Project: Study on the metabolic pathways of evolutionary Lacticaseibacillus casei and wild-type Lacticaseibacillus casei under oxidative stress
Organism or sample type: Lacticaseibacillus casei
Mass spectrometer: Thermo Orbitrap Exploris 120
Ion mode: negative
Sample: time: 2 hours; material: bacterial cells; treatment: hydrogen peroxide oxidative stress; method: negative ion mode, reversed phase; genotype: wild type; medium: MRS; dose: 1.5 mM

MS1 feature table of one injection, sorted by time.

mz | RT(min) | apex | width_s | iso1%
452.179 | 1.95 | 6.1e5 | 14 | -
302.136 | 1.96 | 7.1e5 | 4 | 16
276.099 | 1.97 | 1.7e6 | 5 | 15
187.861 | 1.97 | 4.6e5 | 24 | -
180.900 | 1.97 | 4.3e5 | 39 | -
96.970 | 1.97 | 2.0e6 | 3 | -
440.179 | 1.97 | 5.2e5 | 10 | 23
249.088 | 1.97 | 5.0e5 | 4 | 12
312.076 | 1.97 | 4.1e5 | 4 | 15
332.183 | 1.98 | 5.1e5 | 4 | 19
480.174 | 1.98 | 3.9e5 | 4 | 23
357.214 | 1.98 | 6.5e5 | 4 | 20
601.242 | 1.98 | 5.2e5 | 7 | 34
235.926 | 1.99 | 1.2e6 | 41 | -
286.177 | 2.00 | 1.4e6 | 5 | 13
566.258 | 2.00 | 7.9e5 | 12 | -
244.130 | 2.01 | 2.5e6 | 4 | 11
277.119 | 2.01 | 2.0e6 | 3 | 15
332.146 | 2.02 | 1.5e6 | 4 | 17
322.154 | 2.03 | 5.3e5 | 3 | -
72.993 | 2.03 | 1.2e6 | 9 | -
100.004 | 2.03 | 7.0e5 | 5 | -
358.092 | 2.03 | 4.4e5 | 6 | -
360.177 | 2.04 | 2.9e6 | 2 | 15
316.152 | 2.04 | 2.5e6 | 3 | 15
373.173 | 2.04 | 9.6e5 | 6 | 20
937.452 | 2.04 | 5.9e5 | 6 | 46
653.257 | 2.04 | 5.6e5 | 3 | 29
315.167 | 2.04 | 4.4e5 | 6 | -
308.125 | 2.04 | 4.3e5 | 3 | -
96.960 | 2.04 | 3.0e6 | 4 | -
96.970 | 2.04 | 2.0e6 | 7 | -
188.056 | 2.04 | 1.5e6 | 5 | 8
416.021 | 2.04 | 7.8e5 | 6 | 19
389.120 | 2.04 | 7.3e5 | 5 | 19
545.123 | 2.04 | 6.8e5 | 5 | 33
345.178 | 2.04 | 6.8e5 | 5 | 21
372.189 | 2.04 | 6.5e5 | 3 | 17
627.275 | 2.04 | 5.3e5 | 16 | 36
428.215 | 2.04 | 5.2e5 | 3 | -
